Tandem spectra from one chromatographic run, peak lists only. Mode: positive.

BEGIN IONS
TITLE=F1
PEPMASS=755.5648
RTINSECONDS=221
126.019 3
323.225 35
337.247 3
341.235 2
355.263 6
379.245 4
397.272 72
415.268 22
462.271 12
480.276 23
489.301 4
498.285 11
576.420 3
663.516 28
681.523 27
738.545 7
755.564 100
END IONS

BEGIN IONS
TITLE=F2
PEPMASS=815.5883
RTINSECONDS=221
323.225 26
341.235 4
397.260 10
415.271 7
457.282 100
663.520 9
681.532 12
755.565 45
815.587 95
END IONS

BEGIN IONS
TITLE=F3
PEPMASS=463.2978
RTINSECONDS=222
104.991 17
195.035 4
326.038 5
329.239 9
381.299 100
403.277 26
463.297 35
END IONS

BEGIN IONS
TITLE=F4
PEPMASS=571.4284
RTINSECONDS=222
71.083 1
89.060 4
117.095 1
133.083 5
175.096 2
177.113 4
221.134 5
243.153 4
309.216 2
372.224 6
415.963 3
428.262 5
429.973 2
443.997 3
562.895 13
562.916 33
569.584 3
569.607 2
569.657 2
571.425 100
END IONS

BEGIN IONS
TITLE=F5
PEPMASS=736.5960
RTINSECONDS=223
245.158 6
267.267 5
268.271 6
323.224 8
341.304 24
342.307 31
343.310 18
359.314 31
360.318 47
361.321 28
376.340 17
377.344 28
378.288 100
378.348 17
415.271 6
557.441 94
557.941 5
736.595 15
END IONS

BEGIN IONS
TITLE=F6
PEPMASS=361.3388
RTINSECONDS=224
71.088 6
72.090 3
82.076 3
95.085 4
96.089 4
97.105 4
251.264 3
267.266 3
268.281 3
269.275 17
287.285 8
341.304 8
343.311 100
END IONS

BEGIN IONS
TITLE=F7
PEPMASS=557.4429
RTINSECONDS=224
223.048 4
245.159 9
323.226 22
341.303 4
378.289 100
415.272 11
557.443 69
END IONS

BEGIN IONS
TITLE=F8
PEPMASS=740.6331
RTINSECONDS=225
381.297 100
382.300 99
END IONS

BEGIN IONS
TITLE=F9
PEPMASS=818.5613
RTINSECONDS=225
323.225 18
341.234 2
397.260 6
460.257 75
681.528 3
755.567 5
756.567 3
818.564 100
END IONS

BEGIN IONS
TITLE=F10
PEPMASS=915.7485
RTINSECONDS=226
378.289 42
557.442 100
557.943 3
736.594 30
END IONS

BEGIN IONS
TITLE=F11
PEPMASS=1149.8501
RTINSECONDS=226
663.520 4
681.529 5
755.565 18
791.543 100
1149.848 11
END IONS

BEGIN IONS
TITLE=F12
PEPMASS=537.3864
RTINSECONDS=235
86.104 18
100.112 8
129.052 13
147.066 13
195.034 87
201.042 24
201.058 12
238.997 9
281.047 39
282.046 9
311.280 20
322.346 20
343.010 41
343.286 10
372.951 5
385.299 100
385.326 22
396.361 50
403.209 17
403.291 28
403.313 77
408.320 17
417.143 17
438.354 23
477.180 18
519.358 32
519.392 6
520.153 13
537.387 24
END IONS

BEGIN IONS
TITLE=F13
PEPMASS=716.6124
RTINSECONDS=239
358.306 100
381.298 34
END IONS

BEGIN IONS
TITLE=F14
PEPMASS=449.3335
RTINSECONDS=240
59.063 99
195.035 6
254.999 3
449.336 100
END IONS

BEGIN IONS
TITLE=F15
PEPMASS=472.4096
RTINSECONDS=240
59.063 25
100.113 7
100.128 2
149.021 3
338.196 10
338.244 4
351.937 4
390.018 6
412.037 4
413.264 3
454.256 3
454.365 1
472.414 100
END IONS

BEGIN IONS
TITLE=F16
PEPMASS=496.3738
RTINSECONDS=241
57.074 1
62.067 2
85.028 3
89.061 3
133.087 5
177.107 2
177.124 1
184.073 6
195.035 2
283.177 25
283.198 1
323.328 1
323.351 3
324.348 3
324.363 2
340.380 2
355.361 2
360.241 2
392.989 2
408.417 2
435.326 2
436.242 3
453.327 13
453.351 6
478.336 1
478.369 13
479.388 8
479.422 4
479.479 10
496.374 100
END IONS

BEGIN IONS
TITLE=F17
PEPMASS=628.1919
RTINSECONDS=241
207.031 6
223.063 26
241.073 4
266.999 20
281.052 21
297.083 9
341.018 17
355.070 88
371.101 100
429.087 14
445.120 28
593.159 6
611.159 3
628.192 56
END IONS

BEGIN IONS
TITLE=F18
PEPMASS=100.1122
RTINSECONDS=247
53.041 4
55.057 100
83.088 74
100.114 54
END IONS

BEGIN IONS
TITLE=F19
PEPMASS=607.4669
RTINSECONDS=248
59.064 14
195.033 3
217.015 37
217.108 5
413.263 100
607.474 34
END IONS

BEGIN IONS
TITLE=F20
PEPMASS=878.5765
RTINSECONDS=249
415.174 6
426.276 1
471.219 2
471.240 6
471.275 1
520.214 2
527.294 7
563.239 2
581.235 15
583.360 3
619.276 1
637.305 8
637.337 2
675.348 7
693.352 8
693.374 3
693.399 1
731.363 1
731.407 5
731.440 2
749.425 18
780.621 1
787.483 9
787.507 2
805.465 2
805.511 2
843.528 1
843.554 3
843.583 2
861.566 2
878.575 100
END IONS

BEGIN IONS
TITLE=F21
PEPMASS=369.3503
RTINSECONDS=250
59.064 6
71.091 1
95.085 4
123.114 4
133.097 1
135.121 2
145.103 1
147.119 6
147.128 4
161.129 4
175.151 4
177.160 1
189.169 4
194.905 3
195.040 1
207.200 3
217.198 3
247.239 9
262.929 6
273.258 6
324.321 5
369.347 100
END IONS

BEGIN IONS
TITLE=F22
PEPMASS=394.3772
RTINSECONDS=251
59.062 100
100.115 25
149.023 8
150.027 22
151.028 27
152.030 13
195.125 20
232.981 50
279.093 9
293.003 38
293.013 9
295.084 7
359.294 19
377.325 17
377.343 5
END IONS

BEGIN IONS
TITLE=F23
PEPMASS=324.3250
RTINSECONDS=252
55.062 19
57.071 19
69.076 11
81.075 6
83.089 6
95.087 25
97.105 47
100.074 19
101.059 19
113.065 81
116.961 21
116.968 21
162.973 8
195.035 71
237.089 39
262.984 31
279.091 42
289.305 22
307.196 100
307.259 50
307.312 44
END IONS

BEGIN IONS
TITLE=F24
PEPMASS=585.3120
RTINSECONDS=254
116.968 11
195.036 100
373.065 3
585.310 21
END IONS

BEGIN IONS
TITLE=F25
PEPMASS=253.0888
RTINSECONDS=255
59.062 45
88.937 3
116.968 77
134.978 5
195.036 100
253.086 9
END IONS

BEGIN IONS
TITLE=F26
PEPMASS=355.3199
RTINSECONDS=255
55.057 13
59.063 13
100.111 11
103.079 52
104.074 6
104.080 18
111.119 18
165.070 22
175.139 45
216.889 25
217.011 25
232.956 9
234.899 35
294.947 29
295.192 39
299.284 20
338.338 63
338.354 100
END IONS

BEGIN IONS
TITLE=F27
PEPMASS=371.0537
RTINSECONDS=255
59.062 17
71.088 2
83.051 2
101.061 5
116.968 50
129.053 16
134.980 3
184.853 7
195.037 72
252.954 3
268.259 9
268.961 13
310.994 7
312.290 3
329.002 36
353.016 4
353.037 26
371.053 100
END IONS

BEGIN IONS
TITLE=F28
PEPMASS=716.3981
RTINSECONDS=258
119.085 23
253.125 5
285.167 5
358.313 5
395.208 5
411.215 4
417.215 4
431.231 18
539.277 4
563.292 19
565.283 8
565.304 29
573.410 3
681.362 3
699.367 100
699.404 22
699.544 5
END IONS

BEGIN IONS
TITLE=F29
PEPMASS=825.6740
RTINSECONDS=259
117.093 5
175.132 8
233.175 5
291.216 6
349.259 4
407.300 3
541.393 100
808.647 30
825.674 60
END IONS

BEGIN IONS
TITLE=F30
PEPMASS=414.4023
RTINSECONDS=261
59.063 100
88.075 15
100.115 9
146.874 11
148.887 6
159.112 3
227.188 5
232.984 41
233.989 28
239.212 4
271.149 11
293.006 42
294.007 51
295.000 10
311.013 8
312.017 12
354.068 13
372.200 5
379.281 7
396.369 5
397.280 5
397.299 12
397.323 24
414.404 86
END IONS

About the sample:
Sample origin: Mus musculus
Genotype: wild type
Method: QTOF positive mode
Material: sciatic nerve
Treatment: control diet
Time: 36 weeks of age
Strain: BTBR
Title: Metabolomics Workbench ST000780 - GNPS - High fat diet and sciatic nerves functions
Tags: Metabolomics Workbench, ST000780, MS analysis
